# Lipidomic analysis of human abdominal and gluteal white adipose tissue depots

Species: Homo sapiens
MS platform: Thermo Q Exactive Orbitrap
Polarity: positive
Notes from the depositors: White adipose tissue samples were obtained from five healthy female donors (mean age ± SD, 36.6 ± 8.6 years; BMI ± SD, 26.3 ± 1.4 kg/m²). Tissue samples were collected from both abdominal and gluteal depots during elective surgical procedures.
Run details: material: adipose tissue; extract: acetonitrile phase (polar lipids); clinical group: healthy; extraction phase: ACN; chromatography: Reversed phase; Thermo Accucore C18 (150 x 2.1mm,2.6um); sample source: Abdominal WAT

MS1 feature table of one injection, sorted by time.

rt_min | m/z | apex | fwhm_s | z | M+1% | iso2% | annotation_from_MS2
2.53 | 458.3486 | 2.7e6 | 11 | 1 | 27 | - |
2.53 | 326.3787 | 1.4e6 | 19 | 1 | 23 | - |
2.58 | 398.2334 | 4.4e6 | 8 | 1 | 27 | - |
2.58 | 644.4956 | 1.1e6 | 11 | 1 | 34 | - |
2.62 | 330.3371 | 1.4e7 | 11 | 1 | 21 | 2 | C20H44NO2+
2.62 | 414.3221 | 1.7e6 | 13 | 1 | 26 | - |
2.62 | 600.4692 | 1.4e6 | 13 | 1 | 36 | 8 |
2.62 | 478.2938 | 6.6e5 | 11 | 1 | 26 | - |
2.62 | 776.5742 | 5.2e5 | 11 | 1 | 46 | - | C38H82NO14+
2.62 | 482.3252 | 5.0e5 | 13 | - | - | - |
2.66 | 370.2958 | 1.1e6 | 11 | 1 | 22 | - | C21H40NO4+
2.66 | 396.3116 | 1.1e6 | 11 | 1 | 25 | - |
2.66 | 410.2908 | 9.6e5 | 11 | 1 | 24 | - |
2.66 | 730.4650 | 9.2e5 | 11 | - | - | - |
2.66 | 343.2037 | 7.5e5 | 8 | - | - | - | C18H32O4P+
2.66 | 284.3317 | 7.4e5 | 144 | 1 | 21 | - |
2.66 | 735.4202 | 6.5e5 | 11 | - | - | - |
2.66 | 732.5481 | 6.4e5 | 11 | 1 | 39 | - |
2.71 | 398.3273 | 2.0e6 | 11 | 1 | 23 | - |
2.71 | 556.4431 | 1.7e6 | 13 | 1 | 32 | - |
2.75 | 688.5220 | 9.1e5 | 11 | 1 | 42 | - |
2.80 | 644.4957 | 1.3e6 | 11 | 1 | 37 | - |
2.84 | 746.4600 | 8.8e6 | 11 | 1 | 45 | 12 |
2.84 | 751.4156 | 4.7e6 | 8 | 1 | 43 | 10 |
2.84 | 774.4911 | 2.4e6 | 11 | 1 | 48 | 11 |
2.84 | 468.3905 | 2.2e6 | 13 | 1 | 27 | - |
2.84 | 767.3879 | 1.6e6 | 11 | 1 | 48 | - |
2.84 | 286.3109 | 1.5e6 | 11 | - | - | - |
2.89 | 600.4693 | 1.5e6 | 11 | 1 | 35 | - | C30H62O10 [M+NH4]+
2.93 | 424.3639 | 3.5e6 | 11 | 1 | 23 | 3 |
2.93 | 556.4428 | 2.5e6 | 11 | 1 | 32 | 5 |
2.93 | 251.0471 | 7.7e5 | 11 | - | - | - |
2.97 | 730.4650 | 2.8e7 | 11 | 1 | 45 | 12 |
2.97 | 735.4199 | 1.3e7 | 11 | 1 | 45 | 12 |
2.97 | 758.4956 | 7.6e6 | 11 | 1 | 47 | - |
2.97 | 751.3927 | 6.6e6 | 8 | - | - | - |
2.97 | 402.3585 | 9.0e5 | 11 | - | - | - |
2.97 | 746.5635 | 6.7e5 | 16 | 1 | 44 | 11 |
2.97 | 259.1695 | 5.1e5 | 11 | - | - | - |
3.02 | 512.4168 | 2.5e6 | 11 | 1 | 32 | 5 | C26H58NO8+
3.02 | 702.5375 | 1.0e6 | 16 | 1 | 41 | - |
3.02 | 380.3377 | 8.5e5 | 16 | 1 | 23 | - |
3.11 | 658.5114 | 1.5e6 | 16 | 1 | 38 | 8 |
3.11 | 469.3939 | 6.5e5 | 11 | - | - | - |
3.11 | 675.4775 | 5.9e5 | 8 | - | - | - |
3.15 | 530.3488 | 2.1e7 | 11 | 1 | 35 | 7 |
3.15 | 502.3175 | 1.7e7 | 11 | 1 | 32 | 6 | C29H44NO6+
3.15 | 485.2909 | 9.5e6 | 11 | 1 | 32 | - | C29H41O6+
3.15 | 507.2728 | 3.2e6 | 8 | 1 | 32 | - |
3.15 | 556.3452 | 2.6e6 | 8 | 1 | 31 | - |
3.15 | 523.2470 | 2.5e6 | 8 | 1 | 33 | - |
3.15 | 614.4849 | 2.1e6 | 16 | 1 | 34 | 8 |
3.15 | 528.3140 | 1.3e6 | 8 | - | - | - |
3.15 | 516.3334 | 1.2e6 | 8 | - | - | - |
3.15 | 653.4644 | 6.7e5 | 8 | 2 | 58 | - |
3.15 | 337.2014 | 5.7e5 | 8 | - | - | - | C19H29O5+
3.20 | 631.4515 | 6.3e5 | 8 | - | - | - |
3.20 | 350.3271 | 5.6e5 | 59 | 1 | 21 | - |
3.24 | 496.3410 | 4.0e6 | 13 | 1 | 26 | 5 | LPC 16:0, C24H50NO7P [M+H]+
3.24 | 570.4587 | 2.7e6 | 16 | 1 | 32 | 6 | C29H64NO9+
3.24 | 609.4383 | 6.2e5 | 8 | 2 | 70 | - |
3.24 | 463.1319 | 5.0e5 | 8 | - | - | - |
3.29 | 383.2047 | 5.8e6 | 147 | 1 | 21 | 3 |
3.29 | 336.3266 | 1.6e6 | 11 | - | - | - |
3.29 | 376.3192 | 1.5e6 | 11 | - | - | - |
3.29 | 380.3378 | 1.2e6 | 11 | 1 | 21 | - |
3.29 | 399.3954 | 8.7e5 | 11 | - | - | - |
3.29 | 363.3111 | 5.1e5 | 11 | - | - | - |
3.33 | 529.4003 | 2.7e7 | 11 | 1 | 29 | 5 | C32H53N2O4+
3.33 | 528.3943 | 1.8e6 | 11 | - | - | - |
3.33 | 551.3824 | 1.1e6 | 11 | - | - | - |
3.38 | 526.4324 | 3.0e6 | 16 | 1 | 29 | - |
3.38 | 522.3564 | 2.6e6 | 11 | 1 | 29 | - | LPC 18:1, C26H52NO7P [M+H]+
3.38 | 374.3032 | 2.3e6 | 16 | - | - | - |
3.38 | 397.3794 | 1.2e6 | 13 | - | - | - |
3.38 | 336.3111 | 9.1e5 | 13 | - | - | - |
3.38 | 319.2846 | 8.8e5 | 13 | - | - | - |
3.42 | 712.4545 | 3.5e7 | 11 | 1 | 43 | - |
3.42 | 717.4097 | 5.8e6 | 11 | 1 | 49 | - |
3.42 | 352.3211 | 5.4e6 | 11 | 1 | 25 | - | C22H38O2 [M+NH4]+
3.42 | 259.1692 | 4.6e6 | 11 | - | - | - |
3.42 | 482.4057 | 4.1e6 | 16 | 1 | 28 | - |
3.42 | 740.4828 | 2.9e6 | 8 | 1 | 52 | - |
3.42 | 733.3825 | 1.9e6 | 13 | 1 | 47 | - |
3.42 | 259.1546 | 7.3e5 | 131 | - | - | - | C13H23O5+
3.47 | 714.4698 | 1.8e9 | 11 | 1 | 46 | 12 |
3.47 | 719.4237 | 1.6e8 | 11 | 1 | 46 | 12 |
3.47 | 742.4998 | 1.4e8 | 11 | 1 | 46 | 12 |
3.47 | 735.3977 | 6.2e7 | 13 | 1 | 45 | 15 |
3.47 | 473.1924 | 2.5e7 | 11 | 1 | 29 | 5 |
3.47 | 307.1290 | 2.2e7 | 11 | 1 | 14 | - |
3.47 | 529.2550 | 1.1e7 | 11 | 1 | 29 | 8 |
3.47 | 728.4839 | 1.1e7 | 13 | 1 | 45 | - |
3.47 | 585.3175 | 9.4e6 | 11 | - | - | - |
3.47 | 361.2227 | 4.7e6 | 243 | 1 | 20 | - | Tributyl citrate, C18H32O7 [M+H]+
3.47 | 741.4032 | 1.4e6 | 8 | 1 | 64 | - |
3.47 | 755.4956 | 1.2e6 | 8 | - | - | - |
3.47 | 804.4028 | 9.9e5 | 11 | - | - | - |
3.47 | 487.3532 | 9.8e5 | 16 | 1 | 36 | - |
3.47 | 777.3834 | 6.9e5 | 8 | - | - | - |
3.47 | 836.5053 | 6.3e5 | 13 | 1 | 34 | - |
3.47 | 275.2584 | 5.9e5 | 13 | - | - | - |
3.47 | 786.5262 | 5.0e5 | 10 | - | - | - |
3.51 | 438.3795 | 6.7e6 | 16 | 1 | 30 | 4 | C23H52NO6+
3.51 | 480.3090 | 6.2e5 | 16 | - | - | - |
3.55 | 406.2808 | 3.4e6 | 387 | 1 | 21 | - | C20H40NO7+
3.55 | 758.4956 | 8.2e5 | 13 | - | - | - |
3.60 | 730.4629 | 2.8e6 | 16 | 1 | 44 | - |
3.60 | 654.3330 | 2.2e6 | 13 | 1 | 33 | 7 |
3.60 | 315.2324 | 8.9e5 | 8 | - | - | - | C21H31O2+
3.60 | 682.3643 | 8.7e5 | 13 | 1 | 38 | - |
3.60 | 637.3061 | 5.5e5 | 11 | - | - | - |
3.64 | 394.3534 | 2.0e6 | 21 | - | - | - | C21H48NO5+
3.64 | 315.2533 | 9.0e5 | 16 | - | - | - | C18H35O4+
3.64 | 672.5272 | 5.9e5 | 16 | 1 | 48 | - |
3.64 | 377.3268 | 5.8e5 | 24 | 1 | 21 | - |
3.69 | 628.5008 | 1.0e6 | 19 | 1 | 33 | 8 | C32H70NO10+
3.69 | 309.3269 | 9.6e5 | 11 | - | - | - |
3.73 | 480.3461 | 7.8e5 | 11 | 1 | 28 | - | C24H51NO6P+
3.78 | 485.3614 | 6.5e6 | 11 | 1 | 32 | - |
3.78 | 427.3581 | 3.8e6 | 11 | 1 | 32 | - |
3.78 | 508.4374 | 1.8e6 | 11 | - | - | - |
3.78 | 445.3687 | 1.7e6 | 11 | - | - | - | C29H49O3+
3.78 | 584.4746 | 1.4e6 | 19 | 1 | 32 | 6 |
3.78 | 430.3901 | 5.7e5 | 19 | - | - | - | C25H52NO4+
3.82 | 734.3914 | 5.5e5 | 80 | - | - | - |
3.87 | 358.3686 | 1.2e7 | 11 | 1 | 24 | 3 | C22H48NO2+
3.87 | 440.4108 | 2.1e6 | 11 | 1 | 27 | - | C27H54NO3+
3.87 | 540.4484 | 1.7e6 | 19 | 1 | 33 | 5 |
3.96 | 404.3017 | 1.7e7 | 11 | 1 | 23 | 3 |
3.96 | 409.2569 | 7.6e6 | 8 | 1 | 23 | - |
3.96 | 432.3330 | 6.3e6 | 13 | 1 | 25 | - |
3.96 | 271.1910 | 3.5e6 | 8 | 1 | 17 | - | C15H27O4+
3.96 | 425.2309 | 2.9e6 | 8 | 1 | 22 | - |
3.96 | 496.4221 | 2.2e6 | 19 | 1 | 30 | 5 |
3.96 | 672.5272 | 6.8e5 | 11 | 1 | 39 | - |
4.05 | 628.5009 | 8.5e5 | 11 | - | - | - | C32H70NO10+
4.09 | 452.3958 | 3.6e6 | 19 | 1 | 27 | 4 |
4.09 | 515.2913 | 2.9e6 | 8 | - | - | - |
4.09 | 314.3424 | 1.2e6 | 13 | - | - | - |
4.09 | 263.0087 | 5.7e5 | 8 | - | - | - |
4.13 | 584.4748 | 1.1e6 | 11 | 1 | 34 | - |
4.18 | 300.2904 | 2.3e6 | 11 | 1 | 20 | - |
4.18 | 408.3694 | 1.1e6 | 19 | 1 | 24 | - |
4.18 | 689.4941 | 5.0e5 | 13 | 2 | 71 | - |
4.22 | 430.3904 | 8.1e5 | 13 | 1 | 23 | - |
4.22 | 518.3704 | 6.0e5 | 13 | - | - | - | C27H52NO8+
4.22 | 667.4806 | 5.9e5 | 13 | 2 | 69 | - |
4.31 | 554.1777 | 1.1e6 | 11 | 1 | 44 | 29 |
4.31 | 645.4675 | 6.2e5 | 13 | 2 | 72 | - |
4.36 | 623.4545 | 6.6e5 | 13 | 2 | 63 | - |
4.40 | 383.2047 | 5.4e6 | 436 | 1 | 19 | 3 |
4.40 | 515.2913 | 3.9e6 | 11 | 1 | 25 | - |
4.40 | 532.3180 | 9.5e5 | 8 | - | - | - |
4.40 | 601.4413 | 7.5e5 | 13 | 2 | 68 | - |
4.40 | 537.2733 | 5.1e5 | 8 | - | - | - |
4.44 | 579.4282 | 7.5e5 | 13 | 2 | 68 | - |
4.49 | 557.4150 | 7.0e5 | 19 | 2 | 57 | - |
4.54 | 728.4862 | 1.1e6 | 8 | - | - | - |
4.54 | 749.4156 | 7.4e5 | 8 | - | - | - |
4.58 | 524.3726 | 2.4e6 | 13 | 1 | 29 | - | LPC 18:0, C26H54NO7P [M+H]+
4.58 | 535.4018 | 6.2e5 | 19 | 2 | 56 | - |
4.62 | 513.3887 | 5.5e5 | 16 | 2 | 58 | - |
4.67 | 692.3103 | 2.0e6 | 8 | 1 | 31 | - |
4.67 | 697.2657 | 6.3e5 | 8 | - | - | - |
4.72 | 720.3416 | 5.0e5 | 8 | - | - | - |
4.76 | 482.3255 | 5.6e5 | 11 | - | - | - |
4.89 | 738.3895 | 1.1e6 | 11 | - | - | - |
4.89 | 717.4601 | 1.0e6 | 11 | - | - | - |
4.89 | 745.4915 | 6.0e5 | 11 | - | - | - |
4.94 | 902.3963 | 2.0e6 | 8 | 1 | 63 | - |
4.98 | 362.2985 | 1.3e6 | 13 | 2 | 46 | - |
4.98 | 723.5895 | 6.3e5 | 13 | 1 | 44 | - |
5.03 | 340.2852 | 2.9e6 | 13 | 2 | 43 | - |
5.03 | 802.5228 | 1.0e6 | 11 | - | - | - |
5.03 | 807.4780 | 9.4e5 | 11 | - | - | - |
5.03 | 679.5634 | 8.4e5 | 11 | 1 | 42 | - |
5.07 | 769.5483 | 6.4e5 | 16 | 2 | 82 | - |
5.07 | 340.3944 | 5.1e5 | 50 | 1 | 29 | - |
5.12 | 504.3694 | 9.6e5 | 13 | 1 | 29 | - |
5.12 | 641.4160 | 8.7e5 | 8 | - | - | - |
5.12 | 747.5352 | 8.2e5 | 16 | 2 | 86 | - |
5.12 | 636.4598 | 7.0e5 | 8 | - | - | - |
5.16 | 725.5221 | 1.1e6 | 16 | 2 | 75 | - |
5.20 | 692.3102 | 3.7e6 | 11 | 1 | 32 | - |
5.20 | 697.2655 | 1.5e6 | 8 | - | - | - |
5.20 | 703.5092 | 1.4e6 | 24 | 2 | 77 | - |
5.20 | 720.3414 | 8.7e5 | 8 | - | - | - |
5.25 | 681.4960 | 1.6e6 | 32 | 2 | 70 | - |
5.25 | 468.4423 | 9.9e5 | 11 | - | - | - |
5.34 | 659.4829 | 1.8e6 | 29 | 2 | 69 | - |
5.34 | 628.1962 | 1.5e6 | 11 | 1 | 49 | 34 |
5.38 | 637.4697 | 1.9e6 | 37 | 2 | 69 | - |
5.42 | 615.4566 | 2.0e6 | 45 | 2 | 66 | - |
5.42 | 284.2954 | 1.5e6 | 24 | 1 | 19 | - |
5.47 | 918.6222 | 5.5e6 | 11 | 1 | 60 | - |
5.47 | 923.5775 | 4.4e6 | 11 | 1 | 58 | - |
5.47 | 593.4436 | 2.3e6 | 45 | 2 | 59 | - |
5.47 | 939.5513 | 2.0e6 | 11 | - | - | - |
5.47 | 946.6533 | 1.4e6 | 11 | - | - | - |
5.51 | 328.3216 | 1.5e6 | 11 | - | - | - |
5.56 | 571.4304 | 2.0e6 | 48 | 2 | 64 | - |
5.60 | 413.2671 | 2.1e7 | 45 | 1 | 26 | 4 |
5.60 | 436.3431 | 1.4e7 | 45 | 1 | 29 | 4 | C26H46NO4+
5.60 | 429.2412 | 4.2e6 | 48 | 1 | 28 | 5 |
5.60 | 540.4275 | 2.4e6 | 11 | 1 | 31 | - | C31H58NO6+
5.60 | 549.4173 | 1.9e6 | 45 | 2 | 62 | - |
5.60 | 803.5448 | 9.3e5 | 11 | 1 | 52 | - |
5.60 | 422.3273 | 6.7e5 | 50 | - | - | - | C25H44NO4+
5.65 | 391.2851 | 2.7e7 | 19 | 1 | 27 | - |
5.65 | 527.4043 | 1.5e6 | 48 | 2 | 58 | - |
5.69 | 746.4602 | 3.7e6 | 13 | 1 | 47 | 12 |
5.69 | 751.4155 | 1.8e6 | 26 | 1 | 49 | 13 |
5.69 | 279.1597 | 1.3e6 | 37 | 1 | 16 | - | C16H23O4+
5.69 | 378.2494 | 1.3e6 | 347 | 1 | 21 | - |
5.69 | 774.4914 | 8.9e5 | 26 | 1 | 47 | 13 |
5.69 | 459.3033 | 8.5e5 | 50 | 1 | 25 | - |
5.69 | 357.1477 | 5.7e5 | 13 | - | - | - |
5.69 | 790.5604 | 5.0e5 | 16 | - | - | - | C42H80NO10P [M+H]+
5.73 | 476.3301 | 1.1e6 | 56 | 1 | 34 | 6 |
5.73 | 505.3910 | 1.1e6 | 56 | 2 | 53 | - |
5.73 | 510.4531 | 8.0e5 | 8 | - | - | - |
5.78 | 371.3163 | 1.0e7 | 13 | 1 | 24 | 3 | Di(2-ethylhexyl) adipate, C22H42O4 [M+H]+
5.78 | 416.3743 | 5.0e6 | 13 | 1 | 25 | - |
5.78 | 388.3430 | 1.4e6 | 13 | 1 | 23 | - |
5.78 | 483.3782 | 8.6e5 | 48 | 2 | 55 | - |
5.82 | 393.2985 | 6.8e6 | 11 | 1 | 26 | - |
5.82 | 409.2724 | 7.0e5 | 16 | - | - | - |
5.87 | 451.3193 | 3.3e7 | 11 | 1 | 26 | 4 |
5.87 | 473.3014 | 1.6e7 | 11 | 1 | 26 | 4 |
5.87 | 496.3773 | 1.3e7 | 11 | 1 | 28 | 5 |
5.87 | 489.2753 | 1.3e6 | 8 | - | - | - |
5.87 | 522.3736 | 8.5e5 | 8 | - | - | - |
5.87 | 482.3614 | 7.9e5 | 8 | - | - | - |
6.00 | 504.3614 | 1.0e6 | 58 | 1 | 30 | 6 |
6.00 | 766.4665 | 6.9e5 | 11 | - | - | - | C44H60N7O5+
6.00 | 788.4486 | 5.5e5 | 8 | - | - | - |
6.09 | 934.6422 | 2.0e6 | 8 | 1 | 62 | - |
6.09 | 939.5974 | 7.3e5 | 8 | - | - | - |
6.13 | 955.5711 | 8.7e5 | 11 | 1 | 66 | - |
6.13 | 772.6161 | 5.1e5 | 40 | 1 | 43 | - |
6.18 | 368.4257 | 3.9e6 | 48 | 1 | 27 | 3 |
6.22 | 702.2152 | 1.2e6 | 11 | 1 | 67 | 52 |
6.22 | 728.5895 | 5.1e5 | 37 | 1 | 42 | - |
6.26 | 574.4327 | 5.8e5 | 11 | - | - | - | C31H60NO8+
6.31 | 354.3006 | 1.4e6 | 13 | 2 | 42 | - |
6.35 | 684.5632 | 5.1e5 | 24 | 1 | 38 | - |
6.40 | 441.2984 | 2.0e6 | 56 | 1 | 28 | 4 |
6.44 | 464.3747 | 1.1e6 | 56 | 1 | 29 | 6 |
6.44 | 438.3467 | 5.0e5 | 13 | - | - | - |
6.44 | 640.5366 | 4.9e5 | 16 | 1 | 44 | - |
6.49 | 713.4619 | 3.4e6 | 19 | - | - | - |
6.49 | 718.4174 | 2.2e6 | 21 | - | - | - |
6.49 | 419.3164 | 2.0e6 | 51 | 1 | 27 | - |
6.49 | 734.3914 | 1.1e6 | 24 | 1 | 51 | - |
6.49 | 741.4935 | 8.5e5 | 19 | - | - | - |
6.49 | 565.4051 | 6.0e5 | 11 | 1 | 50 | - | Canthaxanthin (Euglenanone), C40H52O2 [M+H]+
6.49 | 716.4018 | 5.9e5 | 16 | 1 | 65 | - |
6.53 | 259.1696 | 2.6e6 | 11 | 1 | 19 | - |
6.53 | 712.4536 | 1.3e6 | 11 | - | - | - |
6.53 | 696.4350 | 1.0e6 | 16 | 1 | 33 | - |
6.53 | 639.3652 | 9.7e5 | 11 | 1 | 43 | - |
6.53 | 695.4273 | 6.9e5 | 11 | - | - | - |
6.53 | 711.4465 | 5.4e5 | 16 | - | - | - |
6.58 | 503.3294 | 1.8e6 | 8 | - | - | - |
6.58 | 548.3876 | 8.6e5 | 8 | - | - | - |
6.58 | 596.5107 | 5.5e5 | 16 | 1 | 33 | - |
6.80 | 312.3265 | 8.6e5 | 61 | 1 | 21 | - |
6.89 | 455.3141 | 7.2e5 | 40 | 1 | 32 | - |
6.89 | 433.3323 | 6.8e5 | 45 | 1 | 27 | - |
6.89 | 508.4583 | 5.0e5 | 16 | 1 | 30 | - |
6.93 | 338.3422 | 4.1e6 | 11 | 1 | 23 | - | FA 22:1 amide, C22H43NO [M+H]+
6.93 | 360.3243 | 6.0e5 | 11 | - | - | - |
6.98 | 493.3510 | 2.4e6 | 35 | 1 | 29 | 5 |
7.02 | 488.3957 | 3.4e6 | 35 | 1 | 29 | - |
7.02 | 516.4271 | 2.1e6 | 40 | 1 | 32 | 6 | C29H54O6 [M+NH4]+
7.02 | 509.3252 | 6.0e5 | 38 | 1 | 30 | - |
7.02 | 327.2534 | 5.8e5 | 48 | 1 | 18 | - | C19H35O4+
7.16 | 552.1981 | 1.2e6 | 30 | 1 | 52 | 32 |
7.16 | 776.2340 | 9.2e5 | 11 | 1 | 74 | 57 |
7.20 | 568.4586 | 1.2e6 | 11 | 1 | 37 | - | C33H62NO6+
7.24 | 253.1804 | 5.4e5 | 11 | - | - | - |
7.38 | 492.4059 | 2.1e6 | 40 | 1 | 32 | 6 |
7.42 | 469.3301 | 4.7e6 | 37 | 1 | 31 | 5 |
7.42 | 447.3479 | 3.3e6 | 42 | 1 | 30 | - |
7.47 | 485.3040 | 1.1e6 | 27 | 1 | 30 | 5 |
7.64 | 469.3662 | 2.8e6 | 11 | 1 | 37 | - |
7.64 | 429.3738 | 2.0e6 | 11 | 1 | 35 | - | C29H49O2+
7.64 | 448.3922 | 6.8e5 | 11 | 1 | 33 | - |
7.91 | 483.3456 | 5.4e5 | 38 | 1 | 33 | - |
8.09 | 540.4276 | 7.3e5 | 24 | 1 | 34 | - |
8.18 | 516.4271 | 6.6e6 | 22 | 1 | 32 | 5 | C29H54O6 [M+NH4]+
8.18 | 521.3824 | 4.9e6 | 19 | 1 | 32 | 5 | C29H54O6 [M+Na]+
8.18 | 544.4583 | 2.6e6 | 19 | 1 | 35 | 7 | C31H58O6 [M+NH4]+
8.18 | 876.5611 | 1.9e6 | 11 | 1 | 44 | 15 |
8.18 | 902.5769 | 1.6e6 | 11 | 1 | 56 | 17 | PI 38:5, C47H81O13P [M+NH4]+
8.18 | 537.3564 | 1.5e6 | 19 | 1 | 33 | 8 |
8.18 | 850.2524 | 6.9e5 | 11 | 1 | 76 | 69 |
8.27 | 429.3735 | 2.2e6 | 16 | 1 | 33 | 6 | C29H49O2+
8.31 | 626.2167 | 1.6e6 | 16 | 1 | 57 | 39 |
8.36 | 830.5708 | 6.0e5 | 19 | 1 | 57 | - |
8.40 | 675.5448 | 8.4e6 | 13 | 1 | 40 | 9 | SM 32:1;O2, C37H75N2O6P [M+H]+
8.40 | 678.5080 | 6.1e5 | 16 | 1 | 47 | - | PC 28:0, C36H72NO8P [M+H]+
8.45 | 704.5236 | 1.1e6 | 21 | 1 | 39 | 11 | PC 30:1, C38H74NO8P [M+H]+
8.45 | 754.5395 | 6.8e5 | 16 | 1 | 49 | - |
8.49 | 553.3912 | 1.7e6 | 16 | 1 | 34 | 4 |
8.49 | 531.4090 | 1.5e6 | 16 | 1 | 30 | - |
8.53 | 701.5605 | 8.6e6 | 13 | 1 | 43 | 11 | SM 34:2;O2, C39H77N2O6P [M+H]+
8.53 | 760.5135 | 1.0e6 | 13 | 1 | 43 | - | PS 34:2, C40H74NO10P [M+H]+
8.53 | 723.5423 | 5.6e5 | 13 | 1 | 44 | - | C39H77N2NaO6P+
8.58 | 955.7588 | 1.8e6 | 11 | 1 | 63 | 21 |
8.58 | 950.8036 | 1.7e6 | 11 | 1 | 61 | 21 |
8.58 | 933.7769 | 7.6e5 | 11 | 1 | 61 | - |
8.67 | 730.5396 | 3.8e6 | 19 | 1 | 44 | 12 | C40H77NO8P+
8.71 | 806.5709 | 2.1e6 | 21 | 1 | 52 | 15 | PC 38:6, C46H80NO8P [M+H]+
8.80 | 1194.8213 | 5.2e5 | 11 | 1 | 76 | - |
8.84 | 786.5290 | 5.2e5 | 21 | 1 | 52 | 13 | PS 36:3, C42H76NO10P [M+H]+
8.89 | 759.5896 | 1.4e6 | 11 | 1 | 46 | 12 |
8.89 | 570.5484 | 6.1e5 | 11 | 1 | 37 | - |
8.98 | 780.5554 | 3.7e6 | 16 | 1 | 53 | - | C44H78NO8P [M+H]+
9.11 | 689.5607 | 4.7e6 | 16 | 1 | 43 | 11 |
9.16 | 756.5551 | 5.4e6 | 27 | 1 | 46 | - |
9.16 | 718.5394 | 7.7e5 | 21 | 1 | 42 | 14 |
9.16 | 768.5554 | 5.4e5 | 16 | 1 | 49 | - |
9.20 | 924.2716 | 5.0e5 | 11 | 1 | 88 | 79 |
9.24 | 836.5450 | 1.2e6 | 13 | 1 | 50 | - | PS 40:6, C46H78NO10P [M+H]+
9.38 | 904.5922 | 1.6e7 | 11 | 1 | 51 | 15 |
9.38 | 909.5472 | 4.0e6 | 11 | 1 | 53 | 15 |
9.38 | 744.5548 | 3.7e6 | 13 | 1 | 43 | 12 | C41H78NO8P [M+H]+
9.38 | 627.5357 | 3.1e6 | 11 | 1 | 44 | - |
9.38 | 887.5658 | 3.0e6 | 11 | 1 | 48 | 14 |
9.38 | 931.5293 | 1.7e6 | 13 | 1 | 50 | 15 |
9.38 | 832.5862 | 1.3e6 | 16 | 1 | 56 | - | PC 40:7, C48H82NO8P [M+H]+
9.42 | 544.4583 | 9.6e6 | 13 | 1 | 35 | 6 | C31H58O6 [M+NH4]+
9.42 | 549.4136 | 8.3e6 | 13 | 1 | 32 | 7 | C31H58O6 [M+Na]+
9.42 | 572.4893 | 4.2e6 | 13 | 1 | 37 | 7 |
9.42 | 565.3875 | 2.5e6 | 13 | 1 | 36 | 9 |
9.42 | 355.2846 | 7.2e5 | 21 | 1 | 22 | - | C21H39O4+
9.42 | 558.4737 | 5.3e5 | 11 | - | - | - |
9.47 | 806.5705 | 4.8e6 | 16 | 1 | 52 | - | PC 38:6, C46H80NO8P [M+H]+
9.47 | 569.3822 | 1.0e6 | 11 | 1 | 34 | - |
9.47 | 547.4005 | 9.2e5 | 13 | 1 | 36 | - |
9.51 | 762.5291 | 2.2e6 | 16 | 1 | 46 | - | C40H77NO10P+
9.51 | 700.2355 | 1.6e6 | 11 | 1 | 67 | 52 |
9.51 | 790.5760 | 5.1e5 | 19 | 1 | 52 | - | PC O-38:7, C46H80NO7P [M+H]+
9.56 | 764.5607 | 2.2e6 | 16 | 1 | 49 | - |
9.60 | 812.5450 | 2.1e6 | 11 | 1 | 47 | 13 |
9.60 | 536.1666 | 1.0e6 | 16 | 1 | 45 | 30 |
9.60 | 838.5602 | 6.7e5 | 13 | 1 | 46 | - |
9.73 | 764.5231 | 7.3e5 | 11 | 1 | 50 | - | C43H75NO8P+
9.78 | 706.5384 | 2.4e7 | 13 | 1 | 42 | 10 | PC 30:0, C38H76NO8P [M+H]+
9.78 | 808.5849 | 1.5e7 | 16 | 1 | 51 | - |
9.78 | 788.5433 | 1.3e7 | 13 | 1 | 48 | 11 | C42H78NO10P [M+H]+
9.78 | 728.5200 | 4.2e6 | 13 | 1 | 44 | 10 |
9.78 | 810.5265 | 2.5e6 | 13 | 1 | 52 | - | C42H78NNaO10P+
9.78 | 830.5667 | 2.5e6 | 13 | 1 | 53 | - |
9.78 | 740.5589 | 2.2e6 | 21 | 1 | 43 | - | PC O-34:4, C42H78NO7P [M+H]+
9.78 | 832.5076 | 7.8e5 | 13 | 1 | 44 | - |
9.78 | 770.5698 | 6.7e5 | 37 | - | - | - | C43H81NO8P+
9.82 | 703.5754 | 1.2e8 | 16 | 1 | 44 | 10 |
9.82 | 782.5695 | 8.2e7 | 16 | 1 | 50 | - |
9.82 | 732.5540 | 6.4e7 | 16 | 1 | 44 | 11 |
9.82 | 725.5571 | 2.3e7 | 11 | 1 | 45 | 10 |
9.82 | 738.6469 | 1.4e7 | 13 | 1 | 48 | 11 |
9.82 | 804.5511 | 1.3e7 | 11 | 1 | 53 | - |
9.82 | 754.5358 | 1.0e7 | 11 | 1 | 48 | - |
9.82 | 760.6288 | 2.6e6 | 11 | 1 | 51 | 14 |
9.82 | 793.5442 | 1.8e6 | 16 | 1 | 47 | - |
9.82 | 872.5385 | 1.4e6 | 13 | 1 | 42 | - |
9.82 | 822.5227 | 1.1e6 | 13 | 1 | 65 | 22 |
9.82 | 741.5299 | 9.4e5 | 11 | - | - | - |
9.82 | 820.5250 | 8.0e5 | 11 | 1 | 60 | - |
9.82 | 770.5102 | 8.0e5 | 11 | 1 | 36 | - | C43H74NNaO7P+
9.82 | 765.0541 | 7.5e5 | 11 | - | - | - |
9.82 | 834.6004 | 6.5e5 | 27 | 1 | 65 | 19 | PC 40:6, C48H84NO8P [M+H]+
9.82 | 740.0458 | 6.4e5 | 11 | - | - | - |
9.82 | 748.5276 | 6.0e5 | 16 | 1 | 54 | - | C43H75NO7P+
9.82 | 737.6405 | 5.9e5 | 13 | - | - | - |
9.82 | 726.0581 | 5.2e5 | 11 | - | - | - |
9.87 | 722.5122 | 1.9e6 | 11 | 1 | 41 | - | C41H73NO7P+
9.96 | 729.5918 | 2.8e6 | 16 | 1 | 50 | 11 | C41H82N2O6P+
9.96 | 536.5040 | 8.4e5 | 11 | - | - | - |
9.96 | 558.4870 | 7.4e5 | 11 | - | - | - |
10.00 | 784.5841 | 5.2e7 | 16 | 1 | 48 | 13 |
10.00 | 806.5662 | 7.3e6 | 16 | 1 | 43 | - |
10.00 | 790.5751 | 2.2e6 | 14 | 1 | 62 | - | PC O-38:7, C46H80NO7P [M+H]+
10.00 | 874.5545 | 7.1e5 | 14 | 1 | 56 | - |
10.00 | 753.0541 | 5.2e5 | 14 | 2 | 75 | - |
10.05 | 758.5700 | 2.9e8 | 13 | 1 | 47 | 12 | C42H81NO8P+
10.05 | 780.5511 | 4.2e7 | 13 | 1 | 49 | - | C42H80NO8P [M+Na]+
10.05 | 848.5386 | 4.4e6 | 13 | 1 | 50 | 11 |
10.05 | 781.0524 | 2.5e6 | 11 | 1 | 18 | 12 |
10.05 | 796.5249 | 2.3e6 | 13 | 1 | 42 | 14 | C42H80KNO8P+
10.05 | 766.5377 | 1.4e6 | 22 | 1 | 71 | - | C43H77NO8P+
10.05 | 865.5288 | 1.1e6 | 13 | 1 | 43 | - |
10.05 | 769.5601 | 9.4e5 | 13 | 2 | 89 | - |
10.05 | 916.5266 | 7.1e5 | 13 | 1 | 46 | - |
10.05 | 794.0611 | 6.3e5 | 19 | - | - | - |
10.05 | 838.5091 | 6.0e5 | 13 | 1 | 63 | 56 |
10.09 | 740.5237 | 4.3e6 | 14 | 1 | 45 | - | C41H75NO8P+
